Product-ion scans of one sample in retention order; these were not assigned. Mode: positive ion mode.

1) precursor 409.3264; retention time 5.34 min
409.3257 <100>; 221.2286 <11>; 98.1049 <11>; 97.1007 <9>; 251.1360 <9>; 384.2552 <8>; 407.3125 <8>; 136.9958 <8>; 389.3075 <7>; 352.8029 <7>; 312.8929 <6>; 363.1935 <6>; 390.3543 <6>; 324.8007 <6>

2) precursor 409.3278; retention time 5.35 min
409.3304 <100>; 407.3194 <15>; 340.8055 <10>; 139.1415 <9>; 296.1582 <9>; 392.3694 <9>; 407.2761 <8>; 361.2805 <7>; 80.9503 <7>; 374.3150 <6>; 262.2530 <6>

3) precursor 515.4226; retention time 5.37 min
513.3502 <100>; 281.2489 <38>; 513.5084 <32>; 512.5075 <30>; 513.2902 <29>; 111.1201 <21>; 282.2513 <20>; 300.2667 <19>; 199.1695 <16>; 185.1619 <16>; 83.0821 <15>; 461.4051 <15>; 501.3956 <15>; 181.1709 <15>

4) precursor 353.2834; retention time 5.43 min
331.3052 <100>; 75.0281 <32>; 313.2974 <31>; 139.1517 <19>; 131.0896 <18>; 147.0831 <18>; 103.0580 <17>; 314.3000 <17>; 97.1001 <15>; 325.1411 <15>; 174.9902 <14>; 190.9997 <13>; 179.1412 <12>; 351.3068 <12>

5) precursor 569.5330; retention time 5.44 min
569.5333 <100>; 567.4075 <7>; 549.4522 <4>; 566.5798 <4>; 551.5200 <3>; 251.2011 <3>; 531.4391 <2>; 566.4420 <2>; 553.5195 <2>; 567.5831 <2>; 139.0775 <2>; 239.2319 <2>; 550.4502 <2>; 331.3061 <2>

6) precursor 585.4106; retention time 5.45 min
361.2308 <100>; 585.4150 <92>; 362.2326 <24>; 583.3962 <20>; 299.1336 <9>; 582.3495 <7>; 303.1570 <7>; 571.4399 <6>; 307.1877 <6>; 271.0922 <6>; 207.1872 <5>; 337.2392 <5>; 499.9990 <5>; 549.4470 <5>

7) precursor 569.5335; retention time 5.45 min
569.5303 <100>; 549.4524 <41>; 535.3387 <19>; 282.2775 <19>; 288.1483 <18>; 567.3911 <16>; 312.3224 <14>; 533.3074 <14>; 567.5780 <13>; 263.2793 <13>; 567.3478 <13>; 339.2513 <13>; 217.2008 <12>; 231.2116 <12>

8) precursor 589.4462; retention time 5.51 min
587.5465 <100>; 589.4419 <62>; 339.2477 <20>; 362.2367 <17>; 587.4233 <12>; 586.4113 <10>; 279.2307 <9>; 337.2361 <7>; 361.2296 <6>; 555.4332 <6>; 340.2507 <5>; 557.4522 <5>; 387.3206 <4>; 171.1028 <4>

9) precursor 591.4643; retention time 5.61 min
591.4559 <100>; 589.4433 <69>; 588.5511 <59>; 337.2346 <26>; 405.3699 <21>; 575.4786 <20>; 577.4839 <17>; 588.4315 <15>; 403.3687 <15>; 175.1485 <15>; 576.4724 <13>; 558.4567 <13>; 339.2501 <12>; 557.4556 <12>

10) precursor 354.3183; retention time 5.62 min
331.3053 <100>; 313.2903 <42>; 127.0934 <23>; 332.3039 <23>; 354.3213 <14>; 97.0495 <11>; 107.0536 <7>; 132.0889 <7>; 129.0747 <7>; 311.2806 <7>; 116.0632 <7>; 121.0686 <7>; 75.0195 <7>; 288.2115 <7>

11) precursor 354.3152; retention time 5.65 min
331.3023 <100>; 313.2924 <60>; 354.3153 <44>; 295.2733 <28>; 147.0858 <25>; 113.0776 <18>; 332.3102 <17>; 125.0780 <12>; 77.0052 <12>; 299.0537 <12>; 300.2483 <12>; 82.9844 <11>; 330.8234 <11>; 349.3206 <10>

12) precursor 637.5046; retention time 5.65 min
637.5024 <100>; 634.4764 <30>; 635.4863 <24>; 359.2175 <5>; 339.2500 <5>; 431.3871 <5>; 229.0516 <5>; 242.8434 <5>; 392.2358 <5>; 184.8870 <4>; 252.8043 <4>; 353.2321 <4>; 562.3403 <4>; 607.1388 <4>

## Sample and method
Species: Homo sapiens
Mass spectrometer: maXis
Preparation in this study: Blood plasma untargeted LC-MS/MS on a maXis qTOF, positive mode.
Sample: method: LC-MS/MS positive mode maXis; material: blood plasma; time: 060 min after dosing; clinical group: after antibiotics; treatment: probe drugs (omeprazole, dextromethorphan, caffeine, midazolam)
Title: INN - Drug Metabolism Blood
